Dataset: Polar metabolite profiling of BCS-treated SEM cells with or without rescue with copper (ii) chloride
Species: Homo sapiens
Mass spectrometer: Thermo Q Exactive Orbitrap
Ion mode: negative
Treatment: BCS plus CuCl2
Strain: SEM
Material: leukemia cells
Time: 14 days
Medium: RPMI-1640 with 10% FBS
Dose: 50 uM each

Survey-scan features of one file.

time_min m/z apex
8.33 198.954 2.9e5
8.33 187.025 2.7e5
8.33 241.035 2.6e5
8.33 369.014 2.2e5
8.33 278.042 2.0e5
8.33 443.105 1.9e5
8.33 451.073 1.8e5
8.33 141.019 1.7e5
8.33 273.025 1.7e5
8.33 253.057 1.4e5
8.33 407.084 1.3e5
8.33 195.030 1.2e5
8.33 332.916 1.1e5
8.33 329.153 1.1e5
8.33 397.026 1.0e5
8.33 233.030 9.8e4
8.35 355.052 1.9e6
8.35 364.057 1.3e6
8.35 305.033 9.3e5
8.35 323.043 5.9e5
8.35 394.923 1.2e5
8.35 393.047 1.2e5
8.35 362.042 2.0e6
8.35 586.993 9.6e5
8.35 351.038 6.5e5
8.35 390.036 6.4e5
8.35 333.028 6.1e5
8.35 210.041 4.6e5
8.35 134.989 2.8e5
8.35 471.099 2.5e5
8.35 394.992 2.5e5
8.35 422.004 2.3e5
8.35 371.063 2.1e5
8.35 199.025 2.0e5
8.35 159.030 2.0e5
8.35 323.079 1.6e5
8.35 809.125 1.4e5
8.35 139.023 1.4e5
8.35 315.035 1.3e5
8.35 419.063 1.3e5
